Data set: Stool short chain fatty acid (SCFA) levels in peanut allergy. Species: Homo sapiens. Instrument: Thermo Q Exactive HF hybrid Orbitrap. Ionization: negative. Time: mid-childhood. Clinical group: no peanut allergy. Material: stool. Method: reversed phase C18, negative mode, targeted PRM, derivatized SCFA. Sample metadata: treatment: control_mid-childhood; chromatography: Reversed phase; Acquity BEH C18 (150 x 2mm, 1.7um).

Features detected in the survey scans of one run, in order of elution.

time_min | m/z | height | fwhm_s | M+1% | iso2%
9.00 | 183.0263 | 6.2e3 | 3 | - | -
9.00 | 411.8930 | 6.1e3 | 7 | - | -
9.00 | 215.0665 | 5.9e3 | 6 | - | -
9.00 | 183.9135 | 5.9e3 | 2 | - | -
9.01 | 244.8969 | 6.0e3 | 18 | - | -
9.02 | 340.2027 | 8.0e3 | 4 | - | -
9.02 | 184.8945 | 7.0e3 | 2 | - | -
9.02 | 274.9598 | 6.6e3 | 18 | - | -
9.02 | 209.0116 | 6.6e3 | 9 | - | -
9.02 | 225.9149 | 6.5e3 | 3 | - | -
9.03 | 423.1454 | 5.8e3 | 2 | - | -
9.03 | 190.9462 | 1.2e4 | 62 | - | -
9.03 | 160.9142 | 1.1e4 | 5 | - | -
9.03 | 165.9294 | 6.0e3 | 4 | - | -
9.04 | 265.9101 | 6.4e3 | 8 | - | -
9.04 | 397.0776 | 6.1e3 | 6 | - | -
9.04 | 231.0867 | 6.5e3 | 6 | - | -
9.05 | 255.8215 | 1.2e4 | 60 | - | -
9.05 | 356.1614 | 9.3e3 | 29 | - | -
9.05 | 328.1300 | 8.5e3 | 5 | - | -
9.05 | 349.1085 | 6.4e3 | 4 | - | -
9.05 | 320.8703 | 6.1e3 | 8 | - | -
9.05 | 200.1282 | 8.5e3 | 12 | - | -
9.06 | 425.1611 | 1.7e4 | 5 | - | -
9.06 | 234.1574 | 7.4e3 | 7 | - | -
9.06 | 218.9695 | 6.9e3 | 10 | - | -
9.06 | 288.9140 | 6.6e3 | 6 | - | -
9.06 | 287.1496 | 6.5e3 | 8 | - | -
9.06 | 267.8863 | 5.8e3 | 9 | - | -
9.07 | 174.9971 | 1.3e4 | 4 | - | -
9.07 | 297.2456 | 1.2e4 | 4 | - | -
9.07 | 181.0150 | 7.4e3 | 10 | - | -
9.07 | 235.9918 | 6.0e3 | 9 | - | -
9.08 | 259.1545 | 5.8e3 | 5 | - | -
9.09 | 212.9099 | 8.2e3 | 3 | - | -
9.09 | 491.0858 | 7.2e3 | 6 | - | -
9.09 | 470.1422 | 6.2e3 | 2 | - | -
9.09 | 259.1182 | 5.8e3 | 24 | - | -
9.10 | 344.9783 | 9.5e3 | 6 | - | -
9.10 | 433.8359 | 6.1e3 | 5 | - | -
9.10 | 187.0601 | 6.1e3 | 5 | - | -
9.11 | 442.1474 | 1.6e4 | 2 | - | -
9.11 | 250.9641 | 1.3e4 | 35 | - | -
9.11 | 265.0302 | 6.8e3 | 8 | - | -
9.11 | 189.9201 | 6.6e3 | 5 | - | -
9.11 | 197.9221 | 6.5e3 | 9 | - | -
9.11 | 369.1912 | 6.4e3 | 3 | - | -
9.11 | 273.1339 | 6.4e3 | 5 | - | -
9.11 | 209.9204 | 6.4e3 | 3 | - | -
9.11 | 214.9525 | 6.2e3 | 2 | - | -
9.12 | 174.9137 | 1.6e4 | 37 | - | -
9.12 | 297.0611 | 1.5e4 | 16 | - | -
9.12 | 283.1336 | 8.2e3 | 2 | - | -
9.12 | 153.8673 | 7.4e3 | 2 | - | -
9.12 | 268.8679 | 7.2e3 | 9 | - | -
9.12 | 183.0264 | 6.0e3 | 4 | - | -
9.12 | 312.9348 | 5.8e3 | 5 | - | -
9.13 | 393.0984 | 8.1e3 | 4 | - | -
9.13 | 337.8885 | 6.4e3 | 10 | - | -
9.13 | 162.0184 | 8.7e3 | 6 | - | -
9.13 | 371.1891 | 6.8e3 | 16 | - | -
9.13 | 339.1442 | 6.7e3 | 4 | - | -
9.13 | 301.9050 | 5.9e3 | 4 | - | -
9.14 | 449.1222 | 6.9e3 | 4 | - | -
9.14 | 159.9806 | 6.3e3 | 13 | - | -
9.14 | 379.1190 | 1.6e4 | 7 | - | -
9.14 | 363.8688 | 7.9e3 | 11 | - | -
9.14 | 352.9115 | 6.6e3 | 1 | - | -
9.14 | 382.1381 | 6.0e3 | 2 | - | -
9.14 | 203.0554 | 6.0e3 | 5 | - | -
9.15 | 191.0703 | 6.7e3 | 7 | - | -
9.15 | 198.9216 | 6.5e3 | 4 | - | -
9.15 | 443.0951 | 2.3e4 | 3 | - | -
9.15 | 285.1161 | 2.2e4 | 4 | - | -
9.15 | 345.1198 | 1.4e4 | 3 | - | -
9.15 | 478.1322 | 7.8e3 | 3 | - | -
9.15 | 231.1594 | 7.6e3 | 3 | - | -
9.16 | 250.1443 | 1.1e4 | 60 | - | -
9.16 | 451.1132 | 9.8e3 | 2 | - | -
9.16 | 261.8918 | 8.7e3 | 47 | - | -
9.16 | 415.1367 | 2.2e4 | 3 | 21 | -
9.16 | 213.1123 | 6.2e3 | 4 | - | -
9.16 | 237.8969 | 5.8e3 | 6 | - | -
9.16 | 339.1265 | 2.0e4 | 19 | - | -
9.16 | 369.1371 | 7.7e3 | 10 | - | -
9.16 | 356.1250 | 7.2e3 | 7 | - | -
9.16 | 239.9344 | 7.1e3 | 3 | - | -
9.16 | 173.0444 | 6.1e3 | 6 | - | -
9.17 | 257.8186 | 1.2e4 | 60 | - | -
9.17 | 187.1329 | 5.8e3 | 2 | - | -
9.17 | 398.8859 | 7.6e3 | 60 | - | -
9.17 | 387.1479 | 7.1e3 | 2 | - | -
9.17 | 459.8837 | 6.3e3 | 9 | - | -
9.17 | 327.9733 | 5.9e3 | 6 | - | -
9.18 | 152.0340 | 1.1e4 | 6 | - | -
9.18 | 379.9213 | 1.0e4 | 24 | - | -
9.18 | 292.9864 | 7.1e3 | 1 | - | -
9.18 | 274.0774 | 1.6e4 | 3 | - | -
9.18 | 461.1587 | 9.7e3 | 35 | - | -
9.18 | 411.8929 | 7.5e3 | 6 | - | -
9.18 | 428.1136 | 6.7e3 | 10 | - | -
9.18 | 491.0859 | 6.0e3 | 3 | - | -
9.18 | 417.0817 | 5.8e3 | 4 | - | -
9.19 | 160.9342 | 1.4e4 | 34 | - | -
9.19 | 356.1146 | 1.0e4 | 16 | - | -
9.19 | 310.1558 | 8.3e3 | 14 | - | -
9.19 | 235.8608 | 7.9e3 | 59 | - | -
9.19 | 154.9949 | 7.5e3 | 13 | - | -
9.19 | 377.8665 | 6.9e3 | 3 | - | -
9.19 | 168.9190 | 6.7e3 | 12 | - | -
9.19 | 383.1424 | 6.7e3 | 1 | - | -
9.19 | 237.1006 | 6.6e3 | 2 | - | -
9.19 | 275.0744 | 2.3e4 | 5 | - | -
9.19 | 385.9383 | 8.5e3 | 12 | - | -
9.19 | 268.8680 | 6.4e3 | 4 | - | -
9.20 | 454.2090 | 1.1e4 | 1 | - | -
9.20 | 299.1316 | 1.1e4 | 5 | - | -
9.20 | 174.9958 | 1.5e4 | 8 | - | -
9.20 | 176.8829 | 1.1e4 | 49 | - | -
9.20 | 178.8142 | 9.8e3 | 4 | - | -
9.20 | 255.1595 | 7.1e3 | 4 | - | -
9.20 | 204.9657 | 6.9e3 | 3 | - | -
9.21 | 339.1093 | 1.7e4 | 3 | - | -
9.21 | 297.2431 | 1.6e4 | 3 | - | -
9.21 | 261.8504 | 1.5e4 | 63 | - | -
9.21 | 444.0668 | 1.4e4 | 2 | - | -
9.21 | 160.9141 | 1.2e4 | 7 | - | -
9.21 | 255.0326 | 8.2e3 | 14 | - | -
9.21 | 316.8867 | 6.5e3 | 6 | - | -
9.21 | 417.0480 | 2.1e4 | 2 | - | -
9.21 | 285.1702 | 1.0e4 | 6 | - | -
9.21 | 310.8616 | 6.3e3 | 5 | - | -
9.22 | 310.1597 | 1.9e4 | 1 | - | -
9.22 | 335.1471 | 1.8e4 | 5 | - | -
9.22 | 325.1474 | 9.5e3 | 34 | - | -
9.22 | 239.1282 | 9.4e3 | 29 | - | -
9.22 | 187.9408 | 6.4e3 | 13 | - | -
9.22 | 239.1223 | 1.2e4 | 19 | - | -
9.22 | 369.1734 | 1.1e4 | 3 | - | -
9.22 | 180.9287 | 1.1e4 | 14 | - | -
9.23 | 327.1795 | 1.6e4 | 31 | - | -
9.23 | 224.9206 | 1.2e4 | 21 | - | -
9.23 | 330.8985 | 1.9e4 | 16 | - | -
9.23 | 232.9312 | 1.6e4 | 2 | - | -
9.23 | 448.0410 | 1.5e4 | 5 | - | -
9.23 | 297.1163 | 1.5e4 | 1 | - | -
9.23 | 362.8745 | 1.3e4 | 5 | - | -
9.23 | 318.8742 | 1.2e4 | 33 | - | -
9.23 | 329.1215 | 1.1e4 | 5 | - | -
9.24 | 325.0861 | 2.1e4 | 5 | - | -
9.24 | 327.0840 | 1.9e4 | 5 | - | -
9.24 | 345.0562 | 1.4e4 | 6 | - | -
9.25 | 342.1304 | 1.7e4 | 4 | - | -
9.25 | 375.1179 | 1.7e4 | 4 | - | -
9.25 | 417.1115 | 1.6e4 | 6 | - | -
9.25 | 283.0490 | 1.4e4 | 3 | - | -
9.25 | 215.0090 | 1.3e4 | 8 | - | -
9.25 | 388.8906 | 9.4e3 | 8 | - | -
9.25 | 389.0765 | 2.0e4 | 3 | - | -
9.25 | 321.1759 | 2.0e4 | 3 | - | -
9.25 | 359.1404 | 1.8e4 | 4 | - | -
9.25 | 456.0743 | 1.5e4 | 4 | - | -
9.25 | 345.0850 | 1.3e4 | 3 | - | -
9.26 | 417.2125 | 1.5e4 | 2 | - | -
9.26 | 382.0508 | 1.4e4 | 4 | - | -
9.27 | 343.0584 | 2.2e4 | 4 | - | -
9.27 | 227.9660 | 2.1e4 | 5 | - | -
9.27 | 317.8915 | 2.0e4 | 2 | - | -
9.27 | 358.1467 | 2.2e4 | 4 | - | -
9.27 | 241.1350 | 1.9e4 | 4 | - | -
9.27 | 329.1423 | 1.2e4 | 14 | - | -
9.27 | 469.9122 | 1.2e4 | 17 | - | -
9.27 | 181.0154 | 1.1e4 | 18 | - | -
9.27 | 209.9181 | 8.8e3 | 13 | - | -
9.28 | 151.0387 | 2.3e4 | 3 | - | -
9.28 | 222.9149 | 2.0e4 | 26 | - | -
9.28 | 331.9318 | 1.9e4 | 8 | - | -
9.28 | 310.1632 | 1.7e4 | 1 | - | -
9.28 | 297.9000 | 1.5e4 | 1 | - | -
9.28 | 212.0999 | 1.3e4 | 2 | - | -
9.28 | 239.1284 | 1.3e4 | 3 | - | -
9.28 | 358.8603 | 1.3e4 | 37 | - | -
9.28 | 255.1232 | 1.3e4 | 7 | - | -
9.28 | 341.0442 | 1.1e4 | 2 | - | -
9.28 | 356.9233 | 9.9e3 | 4 | - | -
9.28 | 278.1177 | 1.8e4 | 3 | - | -
9.28 | 395.1292 | 1.0e4 | 9 | - | -
9.28 | 168.9190 | 9.9e3 | 4 | - | -
9.28 | 290.9027 | 8.0e3 | 12 | - | -
9.29 | 359.8705 | 1.5e4 | 14 | - | -
9.29 | 248.8991 | 1.2e4 | 13 | - | -
9.29 | 223.9012 | 8.8e3 | 11 | - | -
9.29 | 403.8779 | 6.8e3 | 3 | - | -
9.29 | 174.9151 | 6.7e3 | 2 | - | -
9.29 | 242.8742 | 1.2e4 | 3 | - | -
9.29 | 185.0808 | 1.2e4 | 4 | - | -
9.29 | 179.9015 | 1.2e4 | 3 | - | -
9.29 | 315.1436 | 1.1e4 | 10 | - | -
9.29 | 232.9311 | 1.1e4 | 13 | - | -
9.29 | 344.1248 | 9.6e3 | 6 | - | -
